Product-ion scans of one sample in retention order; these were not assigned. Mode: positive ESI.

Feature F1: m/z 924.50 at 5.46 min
Mass | RA
906.2521 | 1000
905.7092 | 689
922.0038 | 629
920.3922 | 440
912.2783 | 313
909.2580 | 284
907.3400 | 283
918.0886 | 251
914.0878 | 251
908.4349 | 250
905.0755 | 250
905.4018 | 250
901.9003 | 249
920.7454 | 189
914.4337 | 188
906.3996 | 187
902.6936 | 187
881.9136 | 185
734.3851 | 169
919.0987 | 126
918.3796 | 126
914.3782 | 125
901.8070 | 125
901.4254 | 124
112.8964 | 122
366.1399 | 119
307.0266 | 109
646.4669 | 105
919.0447 | 95
197.0681 | 87
919.4199 | 63
909.0863 | 62
900.0649 | 62
321.0503 | 37
307.0474 | 36

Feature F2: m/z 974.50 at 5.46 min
Mass | RA
962.8053 | 1000
962.4398 | 900
954.7943 | 803
955.0626 | 598
969.8380 | 401
968.0822 | 401
965.4451 | 401
963.4802 | 400
960.6243 | 400
952.7618 | 398
952.3782 | 398
902.4094 | 387
967.0341 | 303
968.4575 | 303
972.6680 | 302
934.2352 | 295
261.0654 | 208
967.3767 | 200
964.5852 | 200
962.9806 | 200
956.0601 | 199
954.0351 | 199
950.7577 | 199
942.4849 | 198
934.5331 | 197
929.4802 | 197
924.7073 | 196
908.2817 | 194
112.8988 | 155
114.8923 | 104
241.9632 | 100
968.1631 | 100
964.8966 | 100
965.0897 | 100
960.3398 | 100
958.4851 | 100

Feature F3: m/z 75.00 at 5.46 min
Mass | RA
59.0487 | 1000
69.0427 | 201
60.0454 | 168
61.0358 | 154
55.0524 | 113
72.0799 | 96
53.0012 | 75
70.0618 | 35
57.0548 | 31
65.0360 | 31
57.0332 | 29
53.0370 | 28
62.9820 | 24
56.0480 | 23

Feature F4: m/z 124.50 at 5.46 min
Mass | RA
118.0869 | 1000
58.0657 | 687
59.0498 | 494
65.0400 | 250
86.0974 | 240
73.0653 | 155
121.0289 | 148
59.0725 | 144
77.0396 | 143
67.0526 | 136
91.0543 | 132
86.0614 | 126
109.0792 | 124
72.0816 | 123
122.0932 | 116
87.0435 | 109
55.0541 | 103
119.0880 | 95
107.0530 | 90
89.0606 | 89
108.0818 | 86
114.0917 | 85
55.0188 | 84
110.0297 | 81
103.0559 | 77
122.0501 | 76
120.0788 | 72
79.0545 | 71
61.0295 | 71
56.0501 | 65
80.0509 | 62
83.0491 | 59
80.0220 | 55
54.0355 | 53
109.0084 | 53
70.0647 | 52

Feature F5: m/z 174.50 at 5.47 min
Mass | RA
153.0650 | 1000
135.0434 | 866
159.1121 | 775
80.0493 | 669
72.0799 | 463
133.0308 | 433
160.0747 | 414
162.1122 | 393
146.0625 | 388
104.0505 | 369
136.0390 | 354
149.0223 | 338
98.0596 | 301
113.1051 | 291
151.0978 | 257
171.1124 | 219
118.0676 | 217
55.0537 | 209
163.0368 | 198
56.0503 | 196
107.0492 | 196
161.0936 | 190
170.0969 | 186
136.0764 | 182
61.0108 | 171
117.0585 | 171
59.0508 | 170
70.0653 | 164
110.0606 | 160
89.0575 | 155
91.0538 | 143
147.0715 | 139
143.0780 | 137
155.0625 | 136
92.0499 | 132
163.1170 | 130

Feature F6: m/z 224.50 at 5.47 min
Mass | RA
136.0762 | 1000
149.0236 | 949
205.1595 | 891
165.0557 | 871
91.0544 | 759
123.0440 | 687
85.0284 | 616
119.0496 | 556
159.0648 | 445
222.1123 | 419
218.1385 | 406
147.0423 | 371
220.1794 | 368
77.0385 | 364
163.0391 | 331
93.0700 | 324
219.1767 | 321
177.1010 | 300
130.0666 | 287
211.1230 | 283
166.0592 | 271
145.1003 | 271
107.0484 | 249
59.0601 | 246
70.0647 | 243
177.0544 | 229
142.0844 | 223
117.0666 | 215
121.0622 | 214
203.0547 | 212
203.1431 | 207
69.0707 | 205
129.0691 | 191
121.0289 | 189
178.1109 | 188
79.0554 | 183

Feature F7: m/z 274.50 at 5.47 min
Mass | RA
149.0225 | 1000
137.0456 | 163
151.0617 | 106
150.0253 | 83
136.0615 | 69
205.0847 | 67
166.0701 | 62
120.0806 | 59
121.0283 | 40
223.1036 | 37
152.0583 | 35
262.1596 | 34
253.1116 | 32
150.0600 | 31
159.0299 | 28
212.1048 | 26
85.0267 | 25
133.0308 | 25
161.0969 | 25
265.1382 | 22
268.0996 | 20
147.0789 | 20
189.1286 | 20

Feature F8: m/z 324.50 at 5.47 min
Mass | RA
307.0471 | 1000
319.1385 | 892
321.0617 | 755
197.9282 | 511
321.1234 | 488
194.1045 | 425
305.1426 | 396
174.9996 | 387
310.1814 | 376
320.1384 | 347
195.1119 | 343
301.0935 | 294
199.1687 | 292
297.1625 | 290
309.0496 | 273
305.0945 | 272
137.0494 | 258
188.0538 | 258
136.0740 | 256
151.0635 | 247
112.8954 | 234
182.1305 | 228
173.0437 | 213
223.0723 | 213
181.1151 | 210
314.1905 | 207
306.0825 | 203
301.1450 | 202
322.0589 | 198
289.2547 | 197
315.1399 | 196
317.1380 | 184
152.0747 | 184
247.1120 | 182
198.0983 | 181
156.0808 | 178

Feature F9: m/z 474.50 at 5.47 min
Mass | RA
341.0172 | 1000
429.0828 | 722
445.1175 | 487
147.0651 | 309
430.0921 | 273
342.0204 | 270
221.0850 | 241
343.0197 | 226
281.0507 | 217
207.0334 | 214
369.1198 | 204
295.1010 | 186
73.0465 | 178
112.8956 | 135
446.1186 | 134
456.1473 | 132
431.0812 | 128
222.0861 | 115
457.1423 | 115
324.9973 | 111
462.1651 | 103
447.1390 | 102
208.0348 | 89
370.1227 | 85
267.0008 | 82
344.0215 | 79
371.1133 | 78
325.9842 | 77
355.0742 | 73
209.0327 | 70
149.0458 | 68
282.0526 | 68
459.1747 | 66
223.0682 | 66
464.1328 | 66
461.1907 | 66

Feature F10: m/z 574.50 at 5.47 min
Mass | RA
556.2913 | 1000
221.0825 | 888
112.8956 | 679
572.4573 | 642
552.2244 | 635
369.1184 | 589
320.0970 | 548
551.2079 | 544
114.8910 | 498
227.1177 | 462
564.2559 | 364
553.2932 | 361
552.1179 | 360
222.0781 | 345
489.1943 | 339
486.2190 | 338
485.1484 | 338
462.9318 | 330
371.0119 | 295
223.0751 | 286
212.8374 | 280
563.2534 | 273
557.1566 | 271
297.0647 | 264
524.3727 | 263
470.2192 | 249
442.1827 | 242
307.0479 | 236
551.4923 | 226
207.0381 | 221
84.0760 | 212
331.2362 | 209
326.8199 | 208
175.1176 | 203
306.0868 | 203
279.1866 | 192

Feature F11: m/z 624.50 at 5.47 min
Mass | RA
355.0725 | 1000
610.1801 | 833
356.0739 | 616
611.1931 | 599
612.1907 | 390
357.0724 | 361
221.0854 | 290
281.0537 | 276
613.1647 | 209
400.9893 | 207
267.0049 | 196
618.2867 | 156
222.0881 | 138
415.0460 | 116
577.5202 | 111
358.0709 | 103
616.3065 | 101
596.3055 | 100
295.1043 | 98
369.1301 | 94
268.0021 | 94
359.0763 | 93
223.0981 | 89
371.1071 | 84
240.1346 | 84
616.1697 | 80
600.3194 | 80
579.5422 | 78
402.9878 | 76
614.1650 | 74
497.2033 | 72
417.0492 | 67
607.2422 | 67
603.2502 | 66
594.2106 | 66
577.1398 | 65

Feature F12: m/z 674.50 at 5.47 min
Mass | RA
429.0864 | 1000
430.1023 | 443
341.0122 | 430
355.0664 | 285
431.0893 | 221
657.1341 | 207
672.4294 | 184
663.4385 | 183
662.2794 | 183
655.2794 | 182
355.2909 | 167
400.9810 | 142
397.0277 | 142
667.4130 | 138
660.2233 | 137
344.0170 | 132
221.0825 | 120
474.9980 | 116
217.0719 | 105
343.0287 | 99
342.0213 | 99
670.3239 | 92
281.0551 | 89
404.9969 | 72
147.0593 | 65
112.9007 | 57
223.0646 | 53
207.0300 | 51
357.0729 | 51
656.4766 | 46
456.7812 | 38
341.3098 | 33
304.7394 | 31
274.0896 | 29

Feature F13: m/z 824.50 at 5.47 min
Mass | RA
537.4371 | 1000
821.3983 | 943
818.3046 | 884
816.3505 | 785
811.3870 | 587
577.5136 | 538
578.5283 | 413
551.4710 | 403
820.8972 | 396
821.1458 | 396
822.7358 | 394
814.4390 | 392
811.1479 | 391
808.4691 | 391
804.7311 | 390
696.9376 | 363
281.0535 | 348
614.4847 | 341
821.6592 | 295
821.7402 | 295
821.8998 | 295
112.8953 | 295
812.7271 | 294
810.0239 | 293
795.1013 | 291
785.8817 | 289
551.5158 | 283
688.5909 | 270
680.5085 | 269
670.4518 | 267
648.4756 | 262
628.4647 | 258
624.8305 | 258
594.5721 | 251
550.4832 | 242
549.4764 | 241

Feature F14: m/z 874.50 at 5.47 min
Mass | RA
850.7896 | 1000
862.2255 | 503
858.5057 | 502
577.5293 | 456
307.0338 | 423
112.8941 | 423
870.2998 | 405
857.4882 | 402
851.4941 | 400
833.7277 | 396
758.4950 | 378
114.8916 | 370
688.4337 | 360
648.5942 | 349
634.4869 | 345
549.4797 | 322
510.5753 | 310
869.8933 | 303
870.8599 | 303
863.1256 | 302
854.6743 | 301
855.7728 | 301
852.7762 | 300
818.3167 | 294
800.5261 | 291
626.5264 | 260
604.5236 | 255
861.3922 | 204
864.7902 | 202
862.7398 | 201
857.8687 | 201
856.3554 | 201
852.1536 | 200
828.7035 | 197
732.6372 | 186

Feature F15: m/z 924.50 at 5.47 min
Mass | RA
905.4324 | 1000
906.0760 | 437
922.0366 | 371
904.8928 | 292
908.2520 | 268
112.8947 | 260
902.4603 | 243
607.5729 | 199
919.9037 | 196
920.0580 | 196
916.2153 | 195
914.6942 | 195
904.3788 | 194
902.8082 | 194
858.3071 | 189
906.2755 | 171
692.5230 | 170
916.4590 | 147
900.8022 | 145
429.0812 | 134
917.7035 | 98
914.7881 | 98
905.0925 | 97
905.7384 | 97
903.9966 | 97
905.0415 | 97
704.3915 | 86
675.9003 | 84
114.8935 | 70
192.9700 | 67
261.0687 | 52
241.9632 | 50
921.7679 | 49
915.2111 | 49
912.0693 | 49
908.7798 | 49

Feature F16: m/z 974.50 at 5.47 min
Mass | RA
968.4529 | 1000
968.7828 | 497
961.7802 | 495
969.4832 | 322
956.0427 | 282
951.0277 | 281
894.2656 | 273
892.2565 | 272
857.6949 | 267
112.8950 | 257
954.8077 | 213
958.4764 | 212
954.4408 | 211
952.1299 | 211
896.2389 | 205
427.1177 | 188
971.6596 | 142
962.5511 | 141
952.6485 | 141
946.2605 | 140
867.9742 | 134
856.2645 | 133
114.8906 | 111
336.0625 | 84
968.1279 | 71
962.4504 | 71
954.9906 | 70
953.4812 | 70
188.8257 | 31

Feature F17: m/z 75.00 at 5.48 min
Mass | RA
59.0488 | 1000
69.0415 | 163
61.0276 | 161
70.0625 | 136
60.0433 | 122
55.0536 | 73
52.9994 | 65
53.0356 | 62
65.0385 | 48
51.0233 | 40
73.0611 | 37
72.9356 | 33
54.0002 | 25
71.0480 | 21
68.0479 | 21

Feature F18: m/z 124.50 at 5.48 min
Mass | RA
58.0656 | 1000
118.0877 | 823
122.0972 | 256
59.0491 | 240
59.0731 | 239
91.0545 | 211
55.0543 | 194
67.0553 | 181
53.0015 | 154
65.0401 | 153
121.0294 | 149
93.0526 | 134
70.0644 | 127
120.0832 | 124
86.0606 | 120
80.0508 | 116
56.0516 | 113
119.0383 | 107
119.0903 | 106
94.0396 | 99
98.0582 | 95
53.0385 | 90
73.0639 | 83
72.0801 | 83
121.0694 | 82
92.0539 | 78
107.0811 | 72
114.0668 | 69
77.0382 | 66
57.0331 | 66
114.0922 | 63
79.0567 | 62
103.0536 | 60
81.0635 | 59
83.0615 | 59
57.0560 | 55

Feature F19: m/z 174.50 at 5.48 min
Mass | RA
135.0446 | 1000
80.0501 | 772
159.1142 | 665
153.0670 | 663
72.0812 | 379
136.0409 | 346
107.0500 | 314
162.1122 | 299
149.0248 | 293
91.0549 | 290
146.0614 | 271
133.0327 | 264
55.0545 | 249
98.0605 | 240
143.0774 | 214
61.0102 | 207
163.0395 | 199
56.0507 | 198
171.1124 | 198
160.0773 | 196
151.0953 | 192
104.0535 | 182
70.0658 | 181
79.0555 | 155
161.0940 | 153
58.0648 | 147
154.0678 | 147
110.0645 | 147
113.1083 | 134
128.0554 | 132
165.0738 | 122
129.0595 | 119
117.0567 | 119
87.0436 | 113
108.0464 | 109
92.0516 | 109

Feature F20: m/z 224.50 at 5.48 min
Mass | RA
205.1591 | 1000
136.0751 | 877
165.0544 | 765
119.0486 | 707
149.0229 | 669
123.0426 | 654
177.1115 | 436
85.0287 | 414
91.0538 | 413
159.0644 | 387
218.1388 | 384
220.1829 | 334
145.1006 | 278
163.0392 | 271
166.0598 | 254
147.0439 | 246
208.1326 | 232
93.0698 | 220
59.0583 | 219
149.0576 | 219
77.0390 | 214
219.1743 | 211
129.0669 | 208
142.0847 | 208
135.1144 | 204
211.1034 | 202
193.1174 | 201
137.0858 | 195
217.1072 | 187
222.1144 | 180
70.0649 | 175
121.0266 | 174
69.0697 | 172
121.0658 | 171
173.0903 | 162
128.0621 | 157

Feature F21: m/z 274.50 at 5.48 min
Mass | RA
149.0220 | 1000
151.0604 | 162
137.0451 | 154
150.0260 | 109
136.0597 | 94
166.0689 | 90
205.0840 | 68
120.0790 | 68
150.0566 | 46
258.1215 | 44
262.1640 | 43
257.0977 | 39
253.1161 | 38
261.0849 | 37
252.1645 | 35
85.0257 | 34
121.0286 | 34
57.0690 | 32
193.0824 | 31
267.1383 | 31
201.0472 | 30
195.1058 | 30
223.1045 | 29
125.0693 | 27
133.0320 | 27
268.1036 | 27
138.0490 | 26
175.1125 | 26
269.2081 | 24
127.0486 | 23
269.1137 | 23
257.1357 | 21
243.1259 | 21
161.0964 | 21

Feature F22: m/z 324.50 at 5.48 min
Mass | RA
319.1353 | 1000
321.0557 | 488
307.0464 | 487
151.0590 | 315
194.1065 | 302
317.1250 | 238
293.8694 | 212
311.1715 | 199
302.2143 | 196
306.1440 | 189
297.1555 | 186
167.0694 | 185
197.9259 | 181
305.1075 | 179
322.1360 | 165
301.0909 | 161
307.1418 | 153
318.1174 | 146
310.0472 | 144
301.1436 | 142
188.0556 | 141
199.1620 | 138
219.1205 | 136
310.1143 | 136
275.1023 | 135
278.1275 | 129
321.8978 | 129
239.1983 | 119
154.0818 | 115
137.0486 | 114
207.0243 | 111
145.0739 | 111
182.1249 | 111
311.1040 | 108
217.1016 | 105
156.0779 | 102

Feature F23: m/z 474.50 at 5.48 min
Mass | RA
445.1163 | 1000
341.0155 | 951
429.0830 | 422
446.1205 | 398
369.1239 | 286
342.0138 | 278
447.1191 | 274
147.0622 | 269
456.1493 | 250
295.1017 | 239
343.0167 | 226
462.1486 | 225
221.0852 | 221
430.0895 | 207
458.1457 | 203
431.0786 | 202
207.0304 | 176
297.1053 | 151
371.1120 | 150
324.9883 | 140
281.0439 | 131
223.0781 | 120
149.0503 | 119
299.0828 | 117
148.0655 | 100
151.0561 | 95
344.0190 | 95
345.0080 | 95
459.1798 | 94
465.1863 | 94
73.0460 | 92
432.0783 | 86
359.0230 | 83
112.8929 | 81
114.8907 | 73
340.1021 | 73

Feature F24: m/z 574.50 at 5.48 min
Mass | RA
554.2844 | 1000
536.2090 | 711
307.0426 | 694
550.2234 | 571
551.2312 | 570
552.4288 | 499
112.8932 | 472
221.0834 | 454
297.1159 | 421
204.0845 | 347
551.5093 | 322
566.2089 | 289
560.2097 | 287
559.0757 | 287
559.2141 | 287
558.2560 | 287
557.0721 | 287
556.2925 | 286
553.2570 | 285
523.4634 | 278
516.0776 | 276
474.9738 | 265
114.8992 | 260
222.0839 | 250
313.0616 | 244
572.3717 | 218
571.2032 | 218
570.5352 | 217
553.2114 | 216
561.2698 | 216
558.2227 | 215
552.5051 | 214
284.2942 | 207
281.0631 | 204
382.9465 | 178
372.1191 | 176

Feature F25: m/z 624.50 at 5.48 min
Mass | RA
610.1815 | 1000
355.0681 | 800
611.1944 | 704
612.1748 | 617
356.0722 | 263
613.1873 | 225
357.0689 | 217
221.0846 | 214
281.0531 | 169
371.1049 | 143
611.2787 | 107
223.0774 | 96
614.1782 | 94
610.5198 | 83
266.9983 | 82
283.0444 | 80
400.9818 | 76
401.9919 | 76
313.2754 | 76
520.6239 | 76
207.0331 | 76
615.1711 | 71
372.0946 | 64
112.8956 | 61
326.9699 | 60
415.0358 | 58
222.0780 | 53
615.2844 | 53
613.1340 | 53
295.0988 | 53
327.2483 | 52
239.0852 | 51
282.0532 | 48
612.5546 | 47
611.5115 | 47
606.3400 | 47

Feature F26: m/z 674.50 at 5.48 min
Mass | RA
429.0902 | 1000
341.0208 | 652
655.2760 | 591
356.0737 | 530
669.3431 | 391
221.0903 | 344
667.2234 | 336
343.0163 | 316
112.8964 | 311
355.0666 | 304
430.0888 | 292
342.0133 | 260
668.4884 | 258
663.3864 | 257
662.7172 | 257
664.3324 | 206
663.8010 | 206
659.6089 | 205
651.2355 | 204
281.0516 | 202
114.8893 | 194
546.9061 | 187
500.0982 | 179
304.7461 | 174
147.0646 | 171
427.0993 | 165
424.8258 | 165
657.1125 | 155
654.9183 | 153
651.2896 | 153
647.6690 | 152
212.8405 | 146
532.0704 | 138
295.0971 | 137
513.2487 | 136
484.1308 | 132

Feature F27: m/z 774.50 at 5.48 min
Mass | RA
758.2155 | 1000
760.2181 | 531
759.2215 | 508
761.2167 | 353
112.8957 | 286
281.0510 | 285
758.3264 | 214
503.1155 | 207
771.6102 | 157
760.5408 | 156
752.6531 | 155
429.0842 | 133
282.0574 | 119
766.6324 | 117
756.6783 | 116
730.5159 | 114
722.4160 | 114
355.0757 | 106
341.0164 | 104
513.0695 | 96
504.0948 | 95
227.1193 | 85
772.8582 | 78
770.6534 | 78
765.2606 | 78
762.2008 | 78
758.9915 | 78
735.5821 | 77
388.7024 | 56
114.8929 | 46
771.8025 | 39
768.2677 | 39
763.9992 | 39
764.2022 | 39
757.0047 | 39
755.3504 | 39

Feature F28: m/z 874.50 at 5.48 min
Mass | RA
579.5402 | 1000
577.5185 | 769
112.8955 | 631
854.4190 | 552
742.4310 | 486
578.5303 | 486
564.4896 | 424
863.8876 | 416
850.7654 | 346
601.5161 | 289
867.7313 | 278
863.4352 | 277
863.7839 | 277
862.2654 | 277
851.7916 | 275
838.3158 | 273
776.3484 | 263
758.3925 | 260
114.8954 | 254
632.4739 | 237
591.5204 | 229
551.5197 | 222
867.6523 | 208
866.2885 | 208
860.6282 | 208
859.0215 | 207
811.4216 | 202
704.4464 | 188
605.5512 | 176
606.5731 | 174
563.5002 | 168

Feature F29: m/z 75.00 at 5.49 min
Mass | RA
59.0485 | 1000
53.0010 | 177
61.0282 | 171
60.0446 | 139
69.0431 | 119
68.0492 | 82
53.0380 | 78
71.0713 | 67
55.0522 | 59
56.0480 | 53
60.0799 | 49
65.0374 | 42
51.0212 | 40
73.0655 | 31
72.0773 | 27
70.0616 | 23
53.9981 | 23
57.0649 | 21
72.0426 | 20

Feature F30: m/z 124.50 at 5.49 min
Mass | RA
118.0866 | 1000
58.0650 | 866
59.0496 | 324
65.0388 | 218
59.0723 | 203
55.0542 | 169
121.0320 | 163
91.0535 | 150
73.0651 | 135
77.0402 | 125
122.0955 | 115
103.0548 | 112
81.0684 | 111
119.0374 | 110
114.0682 | 108
72.0810 | 107
86.0966 | 102
115.0397 | 101
105.0660 | 96
70.0659 | 90
87.0412 | 85
119.0892 | 82
86.0605 | 79
108.0761 | 78
61.0273 | 76
67.0528 | 75
61.0076 | 74
109.0123 | 72
84.0454 | 69
53.0392 | 69
89.0584 | 69
79.0565 | 65
116.0683 | 61
84.9618 | 58
101.0433 | 57
107.0739 | 56

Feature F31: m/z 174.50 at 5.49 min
Mass | RA
135.0442 | 1000
80.0501 | 746
159.1123 | 666
120.0803 | 617
153.0653 | 613
72.0807 | 378
107.0479 | 368
149.0245 | 354
162.1126 | 293
91.0542 | 289
136.0430 | 284
98.0599 | 279
146.0645 | 272
133.0313 | 237
160.0761 | 237
151.0967 | 233
56.0490 | 229
171.1122 | 216
59.0491 | 205
70.0645 | 203
172.1104 | 203
61.0115 | 195
104.0498 | 191
77.0377 | 190
103.0546 | 185
93.0703 | 183
161.0862 | 179
84.9589 | 173
55.0541 | 161
79.0533 | 150
89.0587 | 148
128.0610 | 144
157.1013 | 139
92.0514 | 136
118.0647 | 135
117.0602 | 135

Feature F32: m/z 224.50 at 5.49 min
Mass | RA
205.1581 | 1000
136.0752 | 943
165.0541 | 867
211.1068 | 691
218.1389 | 677
149.0223 | 642
220.1826 | 635
219.1753 | 470
192.0638 | 424
119.0492 | 395
208.1336 | 394
118.0845 | 393
177.0995 | 378
159.0651 | 373
123.0432 | 336
146.0584 | 313
149.0595 | 304
222.1112 | 303
177.0525 | 302
91.0539 | 301
212.1034 | 254
209.0926 | 247
195.0667 | 239
85.0270 | 222
147.0459 | 215
215.0941 | 211
203.0484 | 209
129.0674 | 209
158.0277 | 204
111.1143 | 203
70.0631 | 187
209.1442 | 182
207.1733 | 180
203.1434 | 175
163.0379 | 172
206.1583 | 168

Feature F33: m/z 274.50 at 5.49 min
Mass | RA
149.0224 | 1000
150.0255 | 113
151.0591 | 111
137.0440 | 105
120.0790 | 94
166.0718 | 82
136.0607 | 65
121.0288 | 49
152.0538 | 46
57.0671 | 43
205.0850 | 43
223.1005 | 40
150.0561 | 34
206.0904 | 32
254.1586 | 29
151.0280 | 29
161.0939 | 29
201.0525 | 29
195.1090 | 28
127.0497 | 28
159.0269 | 27
193.0857 | 26
272.1355 | 25
261.0892 | 25
257.1067 | 25
191.0811 | 24
133.0288 | 24
253.1102 | 24
267.1808 | 23
59.0552 | 23
133.0974 | 23
222.1033 | 23
85.0267 | 23
153.0602 | 22
262.0888 | 21
114.0573 | 21

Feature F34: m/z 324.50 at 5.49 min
Mass | RA
319.1388 | 1000
321.0615 | 703
307.0457 | 524
305.1415 | 364
151.0649 | 329
194.1039 | 296
320.1451 | 232
149.0249 | 227
321.1146 | 225
297.1639 | 217
197.9265 | 208
311.1411 | 183
281.2608 | 175
306.1094 | 174
301.1457 | 166
59.0610 | 164
322.1273 | 163
112.8963 | 157
174.9861 | 155
173.0447 | 154
156.0784 | 151
253.0682 | 151
166.0785 | 145
305.0790 | 144
182.1279 | 141
317.1410 | 138
229.1143 | 138
309.2247 | 136
203.0548 | 135
322.0642 | 131
199.1718 | 129
167.0868 | 122
201.1546 | 122
310.2288 | 121
98.9848 | 121
301.0128 | 119

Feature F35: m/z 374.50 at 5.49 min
Mass | RA
355.0719 | 1000
267.0007 | 748
371.1035 | 578
149.0235 | 437
356.0720 | 430
372.1040 | 247
357.0673 | 233
73.0455 | 206
367.1478 | 205
268.0034 | 174
281.0537 | 152
269.0002 | 133
199.9237 | 126
147.0667 | 105
358.0734 | 101
351.9303 | 91
369.1429 | 90
112.8946 | 88
203.1122 | 73
230.0818 | 71
129.0537 | 68
363.1623 | 68
201.9200 | 64
267.1923 | 64
270.0016 | 64
226.0330 | 58
295.8682 | 56
365.1404 | 56
250.9753 | 51
247.1122 | 51
368.1767 | 49
284.0989 | 49
371.2941 | 48
167.0364 | 44
173.0448 | 43
353.1803 | 42

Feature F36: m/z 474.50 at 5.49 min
Mass | RA
341.0179 | 1000
445.1207 | 727
429.0859 | 612
446.1221 | 484
221.0856 | 334
147.0657 | 329
431.0931 | 308
447.1151 | 282
207.0320 | 265
462.1573 | 257
430.0925 | 224
342.0180 | 215
369.1192 | 211
343.0141 | 207
295.1045 | 186
281.0550 | 159
324.9869 | 158
73.0466 | 141
456.1418 | 137
463.1527 | 127
149.0440 | 104
370.1229 | 91
459.1816 | 89
465.2018 | 89
223.0698 | 85
432.0822 | 83
344.0146 | 80
371.1149 | 76
209.0243 | 71
433.1041 | 70
222.0893 | 68
453.3669 | 61
123.1190 | 59
296.1169 | 58
283.0522 | 57
465.4928 | 57

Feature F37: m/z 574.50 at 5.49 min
Mass | RA
551.2345 | 1000
551.4812 | 711
555.2773 | 667
556.2960 | 582
552.2031 | 580
221.0875 | 554
266.9975 | 436
563.5707 | 419
112.8929 | 358
567.3024 | 338
568.5030 | 336
354.1730 | 332
536.2123 | 327
339.2849 | 325
226.0333 | 321
223.0703 | 316
449.1251 | 299
412.2297 | 286
369.2777 | 271
318.7132 | 252
566.4206 | 252
313.2708 | 250
307.0616 | 247
305.0801 | 246
302.7525 | 245
297.2977 | 243
528.7530 | 243
528.3309 | 243
500.1203 | 237
321.0616 | 222
425.8773 | 218
222.0805 | 210
214.8395 | 207
210.0354 | 205
371.1118 | 204
366.1391 | 202

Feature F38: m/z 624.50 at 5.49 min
Mass | RA
610.1852 | 1000
611.1853 | 603
355.0716 | 475
612.1838 | 417
356.0723 | 208
613.1765 | 136
221.0861 | 122
357.0756 | 116
281.0463 | 84
607.2117 | 79
415.0444 | 79
614.3381 | 63
577.1279 | 58
606.2775 | 55
266.9990 | 50
500.1171 | 50
620.3185 | 48
614.1797 | 48
296.1076 | 47
497.2018 | 47
269.0027 | 42
622.2444 | 40
283.0383 | 38
112.8960 | 36
148.0648 | 35
295.1041 | 33
400.9818 | 32
329.0287 | 32
619.5630 | 32
320.0963 | 32
417.0332 | 29
371.1073 | 28
297.0883 | 28
401.9931 | 26
222.0885 | 24
622.3114 | 24

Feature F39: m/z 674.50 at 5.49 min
Mass | RA
429.0834 | 1000
341.0159 | 957
667.1956 | 579
666.3067 | 543
355.0702 | 466
668.3241 | 363
445.1117 | 345
430.0989 | 340
356.0688 | 311
223.0930 | 279
112.8944 | 251
656.9225 | 240
657.3186 | 240
624.0071 | 234
296.0978 | 223
400.9761 | 187
384.3212 | 183
665.8074 | 181
644.2162 | 178
528.8829 | 161
269.0320 | 153
420.6650 | 144
281.0498 | 139
383.3169 | 137
371.1118 | 135
327.0746 | 127
668.5395 | 121
295.1078 | 120
662.9572 | 120
659.3550 | 120
650.9401 | 119
640.7476 | 118
635.9735 | 118
610.2201 | 115
147.0675 | 113
243.9933 | 109

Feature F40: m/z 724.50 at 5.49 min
Mass | RA
722.3283 | 1000
112.8952 | 652
718.3035 | 363
714.7501 | 362
710.3525 | 361
708.1432 | 360
114.8910 | 327
551.5263 | 318
523.0757 | 309
322.7159 | 276
702.5810 | 269
443.8106 | 214
219.0228 | 201
722.5717 | 182
704.6525 | 180
532.0802 | 156
525.8701 | 155
516.0583 | 154
468.3735 | 146
418.9780 | 138
370.7283 | 130
267.9722 | 111
261.0681 | 109
241.9934 | 105
719.2311 | 91
716.5900 | 91
711.3449 | 90
704.7838 | 90
663.0336 | 87
429.0657 | 70
412.8636 | 69
350.1263 | 63
195.0467 | 47

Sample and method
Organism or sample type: Homo sapiens
Mass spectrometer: TripleTOF 5600+
Study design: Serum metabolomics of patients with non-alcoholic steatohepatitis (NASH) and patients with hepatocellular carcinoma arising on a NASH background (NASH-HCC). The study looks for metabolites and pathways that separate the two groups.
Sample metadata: clinical group: NASH with hepatocellular carcinoma; material: serum; method: SWATH positive mode
Dataset: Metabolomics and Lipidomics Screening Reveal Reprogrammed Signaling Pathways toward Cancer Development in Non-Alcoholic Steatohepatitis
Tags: NASH, HCC, Cancer, Metabolomics
